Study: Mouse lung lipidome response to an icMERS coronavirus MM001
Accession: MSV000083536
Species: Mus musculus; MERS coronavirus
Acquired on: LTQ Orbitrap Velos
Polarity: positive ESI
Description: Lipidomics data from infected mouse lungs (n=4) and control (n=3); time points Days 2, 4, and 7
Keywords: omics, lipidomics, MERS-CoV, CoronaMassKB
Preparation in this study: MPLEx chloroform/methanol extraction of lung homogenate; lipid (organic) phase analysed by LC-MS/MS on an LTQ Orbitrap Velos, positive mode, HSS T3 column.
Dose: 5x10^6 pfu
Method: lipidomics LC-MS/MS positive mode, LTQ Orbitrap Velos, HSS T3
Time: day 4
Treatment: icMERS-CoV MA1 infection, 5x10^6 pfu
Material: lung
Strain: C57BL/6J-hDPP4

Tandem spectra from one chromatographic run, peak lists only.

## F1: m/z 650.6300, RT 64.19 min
s, >20%: [632.760]
m, 5-20%: [633.703]

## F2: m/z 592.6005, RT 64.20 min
s, >20%: [564.607, 592.593]
m, 5-20%: [95.086, 97.101, 109.101, 123.117, 574.589]
w, <5%: [130.086, 295.299, 312.361]

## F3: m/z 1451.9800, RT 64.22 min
s, >20%: [853.778, 1392.495, 1393.201, 1420.133, 1433.266, 1434.346]
m, 5-20%: [1141.067, 1340.627, 1408.459, 1415.496]

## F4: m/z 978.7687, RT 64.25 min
s, >20%: [601.651, 625.657, 925.921, 927.998, 943.904, 960.947]
m, 5-20%: [599.727, 661.658, 663.666, 961.847]

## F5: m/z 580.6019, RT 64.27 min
s, >20%: [545.691, 562.756, 563.670]
m, 5-20%: [239.263, 267.292, 454.331, 506.797, 527.650, 534.809, 561.858]

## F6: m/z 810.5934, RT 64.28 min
s, >20%: [184.081, 392.410, 669.754, 751.730, 792.767]
m, 5-20%: [419.499, 420.420, 474.470, 629.832, 630.889]

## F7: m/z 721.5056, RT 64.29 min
s, >20%: [184.075, 594.628, 702.794, 703.801]
m, 5-20%: [185.119, 580.622, 602.633, 623.605, 661.551, 704.775]

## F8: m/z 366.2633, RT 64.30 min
s, >20%: [331.399, 348.314, 349.374]
m, 5-20%: [279.227, 306.294, 324.312, 330.354]
w, <5%: [97.130, 321.393, 322.398]

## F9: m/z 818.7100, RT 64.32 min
s, >20%: [184.073, 185.077, 186.077]
w, <5%: [125.000, 187.081]

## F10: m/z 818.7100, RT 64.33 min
s, >20%: [184.096, 185.073, 186.079, 800.804]
m, 5-20%: [633.695]
w, <5%: [187.014, 801.810]

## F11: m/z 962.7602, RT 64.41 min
s, >20%: [577.663, 583.643, 602.596, 944.933]
m, 5-20%: [491.507, 503.505, 517.510, 529.534, 722.686]
w, <5%: [785.751]

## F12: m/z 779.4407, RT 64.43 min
s, >20%: [146.982, 654.615, 655.618]
m, 5-20%: [184.073, 392.389, 614.621, 615.626]
w, <5%: [264.268, 393.391, 633.633]

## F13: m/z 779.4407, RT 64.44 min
s, >20%: [654.764, 655.734]
m, 5-20%: [761.931, 762.545]
w, <5%: [340.008, 390.364, 405.484]

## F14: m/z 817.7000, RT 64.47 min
s, >20%: [184.105, 185.061, 799.850]
m, 5-20%: [186.073]
w, <5%: [800.551]

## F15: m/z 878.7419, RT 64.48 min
s, >20%: [737.794]
m, 5-20%: [587.616, 596.615, 598.649, 605.661, 825.872, 827.922, 843.872, 860.814, 861.802]

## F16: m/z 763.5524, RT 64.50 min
s, >20%: [184.046]
m, 5-20%: [185.065, 745.803]
w, <5%: [186.102, 578.683, 665.804, 744.854, 746.708, 754.599, 755.314]

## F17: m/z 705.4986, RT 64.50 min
s, >20%: [453.218, 579.359, 705.500]
m, 5-20%: [184.073, 327.078]

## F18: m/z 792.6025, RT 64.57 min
s, >20%: [651.639]
m, 5-20%: [184.056, 493.477, 607.640, 612.753, 774.819]
w, <5%: [185.032, 705.667, 732.681, 775.747]

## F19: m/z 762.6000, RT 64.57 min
s, >20%: [184.105]
m, 5-20%: [185.088, 577.622, 621.713, 744.921]
w, <5%: [186.099, 702.433, 745.852]

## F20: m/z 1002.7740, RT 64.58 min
s, >20%: [625.578, 968.010, 984.925, 985.993]
m, 5-20%: [649.568, 939.976, 949.864, 952.008, 967.213, 970.914]

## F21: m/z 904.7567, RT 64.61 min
s, >20%: [587.640, 615.590, 851.886, 853.878, 869.896, 886.828, 887.873]
m, 5-20%: [589.608, 605.625, 631.619]

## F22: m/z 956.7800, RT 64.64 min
s, >20%: [577.643, 603.655, 639.615, 903.883, 921.896, 938.085, 938.957]
m, 5-20%: [601.704, 665.712, 905.851]

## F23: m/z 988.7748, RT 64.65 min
s, >20%: [583.654, 603.684, 609.658, 628.666, 970.970]
m, 5-20%: [517.507, 529.548, 577.653, 602.721, 811.915]

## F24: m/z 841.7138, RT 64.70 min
s, >20%: [184.042, 656.715, 823.884]
m, 5-20%: [781.781, 782.754]
w, <5%: [185.054, 655.704, 700.606, 794.690, 832.555]

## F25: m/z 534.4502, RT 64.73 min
s, >20%: [516.567, 517.520]
m, 5-20%: [447.446, 484.803, 492.701, 498.763, 499.578]
w, <5%: [462.683, 485.711, 490.671]

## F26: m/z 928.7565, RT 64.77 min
s, >20%: [575.676, 629.652, 893.863, 910.985, 911.918]
m, 5-20%: [551.666, 601.691, 637.645, 875.840, 877.898]

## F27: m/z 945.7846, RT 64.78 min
s, >20%: [549.647, 927.925, 928.874]
m, 5-20%: [548.625, 576.666, 578.645, 646.607, 885.851, 887.005, 910.930]

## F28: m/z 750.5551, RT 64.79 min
s, >20%: [705.592]
m, 5-20%: [184.037, 361.351, 364.281, 369.383, 387.311, 390.298, 626.810, 732.743]
w, <5%: [706.203]

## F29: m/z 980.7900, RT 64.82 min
s, >20%: [603.656, 627.642, 927.896, 929.937, 945.900, 962.975]
m, 5-20%: [601.688, 663.629, 961.911, 963.925]

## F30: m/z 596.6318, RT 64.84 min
s, >20%: [578.812, 579.735]
m, 5-20%: [561.747, 578.106]

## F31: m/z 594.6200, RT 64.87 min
s, >20%: [576.761, 577.662]
m, 5-20%: [239.300, 295.365, 559.739]
w, <5%: [309.368, 311.255, 481.578, 534.648, 536.694]

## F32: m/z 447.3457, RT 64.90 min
s, >20%: [141.112, 289.149, 307.253]
m, 5-20%: [99.089, 149.027]

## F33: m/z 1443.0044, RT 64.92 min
s, >20%: [718.711, 816.942, 837.765, 1045.809, 1058.307, 1275.068, 1351.501, 1383.759, 1425.333, 1431.447]

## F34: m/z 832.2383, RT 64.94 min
s, >20%: [149.045, 221.084, 281.051, 285.010, 299.062, 355.070, 359.028, 415.037]
m, 5-20%: [225.042, 239.095]

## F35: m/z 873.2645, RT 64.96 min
s, >20%: [599.613, 854.892, 855.915]
m, 5-20%: [184.072, 615.650, 616.663, 687.767, 812.847, 813.741, 814.800]

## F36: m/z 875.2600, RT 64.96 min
s, >20%: [184.073]
m, 5-20%: [164.008, 164.993, 274.968, 320.697, 377.291, 592.515, 601.518, 665.365, 765.896]

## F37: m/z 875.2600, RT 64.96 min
s, >20%: [601.669, 733.823, 831.869, 857.031, 857.992]
m, 5-20%: [184.076, 575.639, 690.746, 816.811, 859.511]

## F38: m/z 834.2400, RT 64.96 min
s, >20%: [149.045, 184.073, 221.084, 239.094, 281.051, 285.009, 299.061, 355.070, 356.070, 357.068]

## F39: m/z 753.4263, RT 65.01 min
s, >20%: [364.357, 379.464, 392.417, 393.401, 735.789, 736.536]
m, 5-20%: [340.063, 365.349, 622.871, 735.129]

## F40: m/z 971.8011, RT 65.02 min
s, >20%: [954.019]
m, 5-20%: [547.711, 578.736, 601.738, 602.664, 603.792, 604.790, 936.867, 953.050, 955.042]

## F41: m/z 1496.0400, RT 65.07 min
s, >20%: [877.613, 879.637, 895.546, 897.666]
m, 5-20%: [599.623, 760.741, 873.747, 878.991, 896.640, 1478.252]

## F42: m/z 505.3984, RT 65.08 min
s, >20%: [487.693]
m, 5-20%: [109.128, 283.248, 341.678, 379.428, 421.496, 447.475, 459.706, 488.563]
w, <5%: [267.327]

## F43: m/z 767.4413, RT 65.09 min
s, >20%: [340.146, 626.805, 750.395]
m, 5-20%: [184.078, 586.750, 636.988, 650.893, 711.709, 723.774, 749.308]

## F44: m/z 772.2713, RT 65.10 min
s, >20%: [149.045, 184.073, 221.084, 225.042, 239.095, 281.051, 295.103, 299.062]
m, 5-20%: [167.055, 369.122]

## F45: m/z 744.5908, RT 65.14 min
s, >20%: [603.620, 727.748]
m, 5-20%: [184.066, 709.773, 726.840]
w, <5%: [395.468, 604.305, 646.700, 684.816, 726.051]

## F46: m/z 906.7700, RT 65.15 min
s, >20%: [371.184, 493.477, 577.646, 615.580, 853.839, 855.870, 871.888, 888.933, 889.878]
m, 5-20%: [533.485]

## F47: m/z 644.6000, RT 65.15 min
s, >20%: [262.260, 626.760]
m, 5-20%: [280.344, 609.850, 614.817, 627.626]
w, <5%: [341.310, 586.655]

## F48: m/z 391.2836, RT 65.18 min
s, >20%: [113.116, 149.003, 279.163]
m, 5-20%: [71.087, 166.991, 261.179]
w, <5%: [373.327]

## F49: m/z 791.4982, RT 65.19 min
s, >20%: [184.063, 322.005, 417.469, 435.471, 606.654, 774.361]
m, 5-20%: [650.598, 773.033]
w, <5%: [185.012, 605.640]

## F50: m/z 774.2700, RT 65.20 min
s, >20%: [149.045, 184.073, 221.084, 225.043, 239.095]
m, 5-20%: [222.084, 223.080, 226.043, 281.051, 299.061]

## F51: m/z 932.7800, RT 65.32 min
s, >20%: [633.647, 879.925, 897.892, 915.036]
m, 5-20%: [493.481, 603.702, 615.658, 632.664, 881.923, 915.940]

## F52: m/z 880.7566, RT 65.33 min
s, >20%: [551.648, 589.634, 597.629, 598.614, 607.633, 845.895, 863.861]
m, 5-20%: [827.871, 829.934, 862.902]

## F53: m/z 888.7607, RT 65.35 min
s, >20%: [589.579, 601.665, 703.713, 829.738, 853.961, 870.864, 871.795]
m, 5-20%: [591.664, 830.877, 843.768]

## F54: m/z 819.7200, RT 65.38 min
s, >20%: [184.087, 185.073]
m, 5-20%: [186.098, 801.878]
w, <5%: [634.799, 802.809]

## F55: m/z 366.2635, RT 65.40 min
s, >20%: [95.085, 97.101, 98.958, 109.101, 118.112, 189.790, 242.288, 331.334, 348.213]

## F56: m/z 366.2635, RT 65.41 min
s, >20%: [306.234, 331.382, 348.426, 349.379]
m, 5-20%: [97.128, 187.214, 281.177, 307.221, 308.314, 320.671]

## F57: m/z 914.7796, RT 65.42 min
s, >20%: [854.825, 855.793, 879.913, 896.899, 897.781]
m, 5-20%: [577.715, 615.661, 856.862, 869.970, 896.203]

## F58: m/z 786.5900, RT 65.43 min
s, >20%: [184.063, 392.373, 395.391, 420.403, 448.432, 768.798]
m, 5-20%: [364.316, 367.364, 390.355, 768.025]

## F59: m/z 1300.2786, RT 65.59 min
s, >20%: [649.477, 650.610, 673.543, 689.678, 691.644, 693.663, 695.888, 1240.199, 1282.263, 1284.702]

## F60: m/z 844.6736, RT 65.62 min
s, >20%: [184.089, 659.743]
m, 5-20%: [588.575, 826.989]
w, <5%: [185.013, 550.624, 590.685, 703.777, 826.143, 827.886]

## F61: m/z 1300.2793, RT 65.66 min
s, >20%: [1242.297, 1284.394, 1285.274]
m, 5-20%: [669.637, 691.577, 719.680, 997.482, 1243.194, 1270.335, 1272.552]

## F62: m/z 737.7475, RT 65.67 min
s, >20%: [184.073, 185.077, 186.077]
w, <5%: [95.086, 123.117, 164.202, 187.081, 410.892, 681.543, 705.955]

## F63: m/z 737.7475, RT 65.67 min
s, >20%: [184.058, 185.119, 650.703, 679.731, 681.770, 702.838, 719.770, 720.711]
m, 5-20%: [639.636, 677.720]

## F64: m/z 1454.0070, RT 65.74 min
s, >20%: [601.755, 850.678, 851.620, 852.702, 855.620, 876.787, 877.696, 878.709, 1435.705, 1436.564]

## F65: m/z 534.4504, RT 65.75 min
s, >20%: [516.601, 517.523]
m, 5-20%: [447.405, 474.483, 475.933, 476.710, 485.568, 498.536, 518.489, 525.451]

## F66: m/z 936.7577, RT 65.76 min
s, >20%: [901.851, 918.990, 919.874]
m, 5-20%: [575.630, 616.725, 617.716, 639.553, 817.940, 876.810, 877.918]

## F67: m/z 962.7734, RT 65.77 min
s, >20%: [577.636, 756.847, 927.967, 944.972, 945.950]
m, 5-20%: [411.499, 437.419, 918.016, 927.321, 944.068]

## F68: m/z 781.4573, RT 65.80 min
s, >20%: [389.430, 407.431, 764.563]
m, 5-20%: [340.020, 656.664, 722.650, 763.909]
w, <5%: [392.362, 657.734, 762.828]

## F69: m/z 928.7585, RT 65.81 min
s, >20%: [551.623, 575.647, 601.757, 893.832, 910.952, 911.914]
m, 5-20%: [629.647, 637.637, 875.863, 877.924]

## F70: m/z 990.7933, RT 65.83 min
s, >20%: [611.691, 630.651, 972.967]
m, 5-20%: [583.640, 605.657]
w, <5%: [532.695, 550.669, 602.719, 631.354, 750.724]

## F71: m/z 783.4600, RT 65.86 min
s, >20%: [184.088, 390.710, 409.484, 765.986, 766.659]
m, 5-20%: [185.015, 340.048, 342.164, 723.781, 764.856]

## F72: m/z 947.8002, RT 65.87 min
s, >20%: [577.598, 578.697, 929.964]
m, 5-20%: [665.647, 859.839, 872.054, 889.916, 912.867, 929.340, 930.922]

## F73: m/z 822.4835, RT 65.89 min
s, >20%: [184.048, 521.498, 642.873, 681.775, 762.759, 763.739, 804.017, 804.852, 805.879, 813.616]

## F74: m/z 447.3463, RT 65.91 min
s, >20%: [141.098, 289.132, 307.193]
m, 5-20%: [85.114, 99.111, 149.061]
w, <5%: [429.414]

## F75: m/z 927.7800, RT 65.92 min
s, >20%: [839.872, 909.982, 910.908]
m, 5-20%: [601.486, 643.619, 758.737, 867.760, 869.984, 881.905, 909.123]

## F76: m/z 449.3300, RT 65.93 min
s, >20%: [141.117, 142.117, 289.184, 290.131, 291.245, 308.332, 431.340, 432.407]
m, 5-20%: [389.416, 413.454]

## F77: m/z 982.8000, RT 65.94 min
s, >20%: [601.673, 605.703, 929.940, 931.960, 947.964, 964.971]
m, 5-20%: [603.682, 629.715, 665.650, 964.250]

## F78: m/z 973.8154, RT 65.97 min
s, >20%: [604.652, 956.053]
m, 5-20%: [603.627, 605.761, 606.652, 885.766, 897.927, 938.969, 955.156, 956.985]

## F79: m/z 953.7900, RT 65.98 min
s, >20%: [575.567, 576.648, 865.795, 902.927, 918.942, 935.956, 936.928]
m, 5-20%: [893.833, 895.947, 935.084]

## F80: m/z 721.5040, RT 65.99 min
s, >20%: [184.096, 702.792, 703.794, 704.780]
m, 5-20%: [185.091, 594.572, 623.772, 661.592, 663.843, 686.866]

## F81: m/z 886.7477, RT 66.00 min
s, >20%: [851.892, 868.827, 869.925]
m, 5-20%: [480.052, 567.563, 589.579, 615.664, 621.639, 798.866, 826.731]

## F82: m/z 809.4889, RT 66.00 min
s, >20%: [184.073, 626.583]
m, 5-20%: [146.981, 185.077, 750.578]
w, <5%: [125.000, 418.319, 604.532]

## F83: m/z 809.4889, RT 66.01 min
s, >20%: [750.722]
m, 5-20%: [184.041, 626.782, 711.752, 749.680, 791.861, 792.641]
w, <5%: [420.383, 421.477, 751.754]

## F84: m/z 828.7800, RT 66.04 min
s, >20%: [184.075, 687.807, 768.951, 769.780, 810.919]
m, 5-20%: [551.825, 552.712, 572.688, 770.743, 811.827]

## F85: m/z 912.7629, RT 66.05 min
s, >20%: [824.853, 894.908, 895.893]
m, 5-20%: [742.801, 743.868, 772.813, 812.854, 823.873, 852.672, 877.920]

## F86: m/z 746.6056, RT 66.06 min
s, >20%: [184.092, 605.693, 728.743, 729.750]
m, 5-20%: [703.512, 711.851]
w, <5%: [605.009, 648.728, 686.639, 711.004]

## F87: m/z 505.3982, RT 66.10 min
s, >20%: [487.593]
m, 5-20%: [151.161, 252.805, 323.360, 375.673, 421.451, 445.437, 469.658, 488.487, 496.896]

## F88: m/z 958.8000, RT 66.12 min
s, >20%: [577.671, 605.701, 639.638, 640.636, 641.650, 905.972, 907.975, 923.963, 941.005, 941.960]

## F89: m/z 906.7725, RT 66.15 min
s, >20%: [577.729, 589.630, 615.671, 853.990, 855.906, 871.951, 888.927]
m, 5-20%: [624.682, 771.969, 889.872]

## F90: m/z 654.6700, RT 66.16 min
s, >20%: [285.298, 636.655]
m, 5-20%: [266.284, 267.288, 284.295, 286.301, 369.392, 370.395, 618.644]
w, <5%: [303.308]

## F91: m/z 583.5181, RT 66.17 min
s, >20%: [565.637, 566.587]
m, 5-20%: [267.238, 279.345, 299.321, 519.653, 523.468, 525.546, 547.654, 567.568]

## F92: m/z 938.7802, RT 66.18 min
s, >20%: [850.840, 920.910, 921.927]
m, 5-20%: [639.678, 768.866, 769.927, 838.935, 849.833, 878.733, 904.049]

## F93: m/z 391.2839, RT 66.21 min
s, >20%: [149.088, 167.050, 279.233]
m, 5-20%: [261.222]

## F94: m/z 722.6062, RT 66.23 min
s, >20%: [370.342, 599.681, 604.659, 625.618, 626.655, 665.591, 705.803, 706.680]
m, 5-20%: [603.603, 663.823]

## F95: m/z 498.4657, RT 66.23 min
s, >20%: [498.466]
m, 5-20%: [497.548]
w, <5%: [498.316, 498.349, 498.547, 498.652, 498.686, 498.719, 498.753, 498.819]

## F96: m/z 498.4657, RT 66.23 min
s, >20%: [463.434, 479.824, 480.693, 481.570]

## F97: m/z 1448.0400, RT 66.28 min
s, >20%: [575.428, 847.715, 849.699, 853.605, 871.711, 873.799, 875.663, 1192.212, 1429.462, 1430.406]

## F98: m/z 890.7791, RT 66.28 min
s, >20%: [184.073, 890.780]
w, <5%: [95.085, 107.954, 146.981, 207.997, 400.319, 472.855, 629.251, 843.251]

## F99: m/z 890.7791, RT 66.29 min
s, >20%: [589.705, 591.624, 617.770, 831.838, 832.933, 855.891, 873.072, 874.000]
m, 5-20%: [804.906, 830.934]

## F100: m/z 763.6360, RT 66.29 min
s, >20%: [184.079, 745.663]
m, 5-20%: [185.043, 578.594, 590.883, 591.876, 665.853, 703.736, 707.739, 746.752]

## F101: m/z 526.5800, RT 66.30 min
s, >20%: [526.582]
m, 5-20%: [268.300, 269.303, 270.307, 296.331, 297.335, 298.338, 507.569, 508.573]
w, <5%: [301.329]

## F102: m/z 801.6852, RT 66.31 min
s, >20%: [184.035, 783.808]
w, <5%: [184.911, 660.840, 741.875, 765.896, 784.718]

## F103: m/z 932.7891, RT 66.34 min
s, >20%: [603.728, 615.662, 879.961, 881.916, 897.889, 914.906, 915.890]
m, 5-20%: [613.681, 631.746, 633.644]

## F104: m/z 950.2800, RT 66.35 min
s, >20%: [899.030, 914.844, 918.953, 932.075, 933.136, 933.834]
m, 5-20%: [579.820, 617.708, 632.101, 922.108]

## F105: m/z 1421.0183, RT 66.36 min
s, >20%: [794.670, 1361.428, 1385.107, 1402.448, 1403.377]
m, 5-20%: [780.611, 794.018, 811.764, 822.673, 1060.126]

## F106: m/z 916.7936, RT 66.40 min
s, >20%: [146.981, 184.073, 317.205, 635.466, 637.476, 661.479, 733.608, 857.597]
m, 5-20%: [95.086, 839.482]

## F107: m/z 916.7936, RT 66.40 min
s, >20%: [857.815, 858.853, 881.984, 899.019, 899.897]
m, 5-20%: [615.619, 617.715, 635.625, 856.901, 898.082]

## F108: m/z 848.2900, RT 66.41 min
s, >20%: [149.045, 184.073, 221.084, 222.084, 225.042, 239.094, 281.051, 295.103, 299.062]
m, 5-20%: [226.042]

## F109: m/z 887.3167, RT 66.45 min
s, >20%: [589.660, 615.659, 715.788, 771.877, 788.915, 829.929, 854.037, 869.939, 870.952, 872.005]

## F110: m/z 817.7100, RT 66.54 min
s, >20%: [184.105]
m, 5-20%: [185.090, 799.818]
w, <5%: [186.100]

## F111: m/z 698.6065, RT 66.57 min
s, >20%: [600.625, 680.810, 681.702]
m, 5-20%: [311.318, 312.321, 369.339, 425.411, 453.496, 611.652, 663.707]

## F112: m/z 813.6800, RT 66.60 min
s, >20%: [184.046, 795.811]
w, <5%: [184.895, 628.766, 796.831]

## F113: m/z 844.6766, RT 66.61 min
s, >20%: [184.060]
m, 5-20%: [659.799, 826.930]
w, <5%: [185.063, 703.802, 746.794, 785.845, 827.774]

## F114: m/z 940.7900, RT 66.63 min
s, >20%: [880.864, 881.817, 905.861, 922.281, 923.009, 923.934]
m, 5-20%: [621.688, 641.688, 642.626, 643.749]

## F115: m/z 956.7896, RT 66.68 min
s, >20%: [603.787, 604.752, 640.738, 904.910, 922.846, 939.975]
m, 5-20%: [639.615, 907.043, 939.157, 940.949]

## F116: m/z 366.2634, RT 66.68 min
s, >20%: [95.085, 99.863, 109.100, 204.030, 211.143, 258.969, 284.296, 348.213]

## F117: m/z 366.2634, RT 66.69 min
s, >20%: [306.223, 331.406, 348.319, 349.350]
m, 5-20%: [179.157, 241.263, 279.269, 308.327, 310.283, 323.383]

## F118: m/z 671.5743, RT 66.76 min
s, >20%: [303.255, 367.374, 369.389, 526.689, 653.724]
m, 5-20%: [383.363, 463.478, 525.691, 559.550, 573.603]
